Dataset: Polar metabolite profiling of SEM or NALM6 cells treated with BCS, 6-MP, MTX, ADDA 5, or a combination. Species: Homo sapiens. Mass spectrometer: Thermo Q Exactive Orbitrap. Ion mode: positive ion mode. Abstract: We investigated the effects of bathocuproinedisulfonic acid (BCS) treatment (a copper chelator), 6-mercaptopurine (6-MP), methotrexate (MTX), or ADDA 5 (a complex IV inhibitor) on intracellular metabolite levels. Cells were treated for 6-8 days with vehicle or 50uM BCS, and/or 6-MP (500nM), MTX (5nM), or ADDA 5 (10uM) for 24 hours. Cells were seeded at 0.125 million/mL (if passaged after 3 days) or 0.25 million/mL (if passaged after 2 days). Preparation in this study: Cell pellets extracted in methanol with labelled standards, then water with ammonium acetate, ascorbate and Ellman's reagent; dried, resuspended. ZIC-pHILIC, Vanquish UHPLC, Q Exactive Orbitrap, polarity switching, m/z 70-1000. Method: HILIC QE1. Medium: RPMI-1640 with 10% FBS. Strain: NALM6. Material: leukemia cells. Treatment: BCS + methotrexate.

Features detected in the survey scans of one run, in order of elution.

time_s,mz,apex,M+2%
548,301.066,3.0e5,-
548,305.097,2.8e5,-
548,166.083,2.5e5,-
548,309.092,2.4e5,-
548,297.134,2.3e5,-
548,360.113,2.2e5,-
548,463.118,2.1e5,-
548,240.050,2.1e5,-
548,216.050,2.0e5,-
548,85.028,1.9e5,-
548,150.064,1.9e5,-
548,335.108,1.9e5,-
548,219.056,1.8e5,-
548,181.060,1.8e5,-
548,188.055,1.7e5,-
548,239.138,1.7e5,-
548,229.081,1.6e5,-
548,246.060,1.5e5,-
548,406.097,1.5e5,-
548,427.087,1.5e5,-
548,362.157,1.5e5,-
548,347.108,1.5e5,-
548,194.117,1.5e5,-
548,249.071,1.4e5,-
548,289.066,1.4e5,-
548,181.097,1.3e5,-
548,292.102,1.2e5,-
548,207.061,1.2e5,-
548,364.087,1.2e5,-
548,170.044,1.2e5,-
548,333.092,1.2e5,-
548,312.092,1.1e5,-
548,307.077,1.1e5,-
548,208.081,1.1e5,-
548,304.048,1.1e5,-
548,380.118,1.1e5,-
548,170.117,1.1e5,-
548,169.097,9.6e4,-
548,160.097,8.8e4,-
548,680.478,8.7e4,-
548,444.043,8.7e4,-
549,236.076,4.3e5,-
549,234.060,4.2e5,-
549,252.071,2.9e5,-
549,152.034,1.8e5,-
549,449.104,1.5e5,-
549,279.082,1.4e5,-
553,124.082,8.0e5,-
553,124.094,3.6e5,-
553,254.087,3.5e5,-
553,173.055,2.7e5,-
553,420.098,2.6e5,-
553,350.157,1.6e5,-
553,206.044,1.4e5,-
553,169.977,1.2e5,-
553,356.081,1.1e5,-
553,223.092,1.1e5,-
553,129.018,1.1e5,-
553,100.082,1.0e5,-
553,195.135,1.0e5,-
554,332.061,7.8e5,-
554,407.043,5.5e5,-
554,233.026,5.1e5,-
554,446.094,5.1e5,-
554,285.071,4.8e5,-
554,351.043,3.9e5,-
554,177.065,3.7e5,-
554,221.076,3.5e5,-
554,384.077,3.1e5,-
554,211.064,2.7e5,-
554,366.066,2.5e5,-
554,757.088,2.3e5,-
554,451.119,2.2e5,-
554,365.069,2.1e5,-
554,451.049,2.0e5,-
554,113.042,2.0e5,-
554,142.026,1.8e5,-
554,433.039,1.8e5,-
554,305.050,1.8e5,-
554,410.073,1.7e5,-
554,445.097,1.5e5,-
554,187.071,1.5e5,-
554,297.100,1.4e5,-
554,462.054,1.3e5,-
554,431.092,1.3e5,-
554,348.092,1.2e5,-
554,433.108,1.1e5,-
554,151.086,1.1e5,-
554,415.119,1.1e5,-
554,366.102,1.1e5,-
554,209.076,1.1e5,-
554,194.044,1.0e5,-
554,280.101,9.9e4,-
554,514.117,9.2e4,-
556,230.065,8.1e5,-
556,390.064,6.5e5,-
556,371.036,4.5e5,-
556,206.066,4.3e5,-
556,158.044,4.3e5,-
556,164.055,4.0e5,-
